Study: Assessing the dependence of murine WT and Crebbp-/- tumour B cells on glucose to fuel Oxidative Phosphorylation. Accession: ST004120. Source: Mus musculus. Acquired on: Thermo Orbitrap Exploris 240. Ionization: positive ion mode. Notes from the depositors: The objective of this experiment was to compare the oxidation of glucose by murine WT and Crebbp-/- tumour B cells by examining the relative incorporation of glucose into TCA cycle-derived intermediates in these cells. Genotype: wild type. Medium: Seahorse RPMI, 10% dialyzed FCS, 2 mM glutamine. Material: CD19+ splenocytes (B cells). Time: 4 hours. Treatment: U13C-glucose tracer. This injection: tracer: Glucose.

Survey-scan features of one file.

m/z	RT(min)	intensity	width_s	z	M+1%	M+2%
447.346	19.29	1.1e5	19	-	-	-
283.170	19.29	7.9e4	14	-	-	-
269.190	19.29	6.8e4	10	-	-	-
325.310	19.29	6.3e4	16	-	-	-
243.196	19.29	5.6e4	24	-	-	-
293.248	19.29	5.6e4	10	-	-	-
376.319	19.29	5.1e4	5	-	-	-
338.267	19.29	4.7e4	10	-	-	-
758.222	19.31	2.4e5	16	-	-	-
212.143	19.31	1.7e5	14	-	-	-
100.077	19.31	1.5e5	4	-	-	-
267.174	19.31	1.2e5	16	-	-	-
249.127	19.31	8.9e4	16	-	-	-
761.221	19.31	6.1e4	16	-	-	-
193.095	19.34	1.5e5	50	-	-	-
545.999	19.34	6.1e4	23	-	-	-
467.147	19.35	7.1e4	27	-	-	-
181.170	19.35	4.6e4	8	-	-	-
759.223	19.37	1.7e5	17	1	74	-
832.241	19.37	1.4e5	20	-	-	-
180.102	19.37	9.4e4	20	-	-	-
647.459	19.37	5.9e4	13	-	-	-
311.056	19.39	5.7e4	12	-	-	-
835.239	19.40	4.6e4	17	-	-	-
98.071	19.42	9.2e5	4	-	-	-
103.087	19.42	7.7e5	4	-	-	-
101.071	19.42	1.7e5	4	-	-	-
212.090	19.42	1.1e5	14	-	-	-
111.092	19.42	5.1e4	10	-	-	-
232.112	19.43	4.7e5	11	1	19	-
400.888	19.43	5.7e4	37	-	-	-
833.242	19.45	1.0e5	19	1	81	-
274.274	19.47	1.9e5	11	1	16	-
322.910	19.47	4.4e4	40	-	-	-
246.243	19.48	5.6e4	12	-	-	-
100.074	19.53	4.6e4	9	-	-	-
329.280	19.58	9.2e4	42	-	-	-
87.092	19.60	4.5e4	8	-	-	-
98.071	19.61	6.3e5	3	-	-	-
103.087	19.61	6.0e5	4	-	-	-
101.071	19.61	1.7e5	4	-	-	-
124.087	19.61	1.4e5	8	-	-	-
122.071	19.61	9.0e4	7	-	-	-
369.348	19.63	9.2e4	20	1	24	-
291.127	19.63	4.8e4	74	-	-	-
103.087	19.68	6.9e5	3	-	-	-
98.071	19.68	5.3e5	3	-	-	-
101.071	19.68	2.2e5	4	-	-	-
124.087	19.68	1.7e5	4	-	-	-
104.071	19.71	9.6e5	26	-	-	-
194.085	19.73	5.7e5	10	-	-	-
194.085	19.77	5.3e5	8	-	-	-
172.072	19.81	1.2e5	8	-	-	-
124.087	19.82	2.0e5	6	-	-	-
195.123	19.84	5.0e4	7	-	-	-
76.039	19.87	7.1e4	13	-	-	-
258.097	19.87	6.9e4	119	-	-	-
103.087	19.90	8.8e5	6	-	-	-
95.061	19.90	8.3e5	21	-	-	-
119.082	19.90	4.7e5	8	-	-	-
124.087	19.90	2.8e5	4	-	-	-
101.071	19.90	2.4e5	7	-	-	-
122.071	19.90	1.7e5	6	-	-	-
110.071	19.90	1.6e5	11	-	-	-
126.103	19.90	1.3e5	10	-	-	-
125.082	19.90	1.2e5	18	-	-	-
97.076	19.90	9.1e4	7	-	-	-
87.055	19.90	8.4e4	10	-	-	-
86.084	19.90	8.1e4	7	-	-	-
144.077	19.90	7.4e4	8	-	-	-
137.082	19.90	7.2e4	4	-	-	-
115.087	19.90	6.8e4	11	-	-	-
153.113	19.90	4.5e4	9	-	-	-
111.092	19.90	4.3e4	9	-	-	-
84.056	19.92	5.1e4	11	-	-	-
276.108	19.93	5.8e4	71	-	-	-
242.284	19.96	6.5e4	56	-	-	-
104.071	19.98	9.7e5	16	-	-	-
194.085	19.98	5.1e5	12	-	-	-
195.123	19.98	7.2e4	11	-	-	-
195.123	20.11	6.8e4	5	-	-	-
95.061	20.14	7.7e5	9	-	-	-
214.253	20.17	7.6e4	76	-	-	-
194.085	20.19	5.7e5	4	-	-	-
103.087	20.20	1.0e6	5	1	4	-
119.082	20.20	5.4e5	6	-	-	-
101.071	20.20	3.1e5	6	-	-	-
110.071	20.20	1.9e5	9	-	-	-
122.071	20.20	1.8e5	9	-	-	-
125.082	20.20	1.4e5	13	-	-	-
115.087	20.20	1.0e5	8	-	-	-
87.055	20.20	9.9e4	10	-	-	-
97.076	20.20	8.6e4	16	-	-	-
76.039	20.20	8.6e4	7	-	-	-
140.082	20.20	8.4e4	12	-	-	-
84.056	20.20	6.8e4	18	-	-	-
137.082	20.20	6.7e4	25	-	-	-
175.133	20.22	4.3e4	17	-	-	-
212.089	20.27	9.2e4	33	-	-	-
98.071	20.28	7.4e5	4	-	-	-
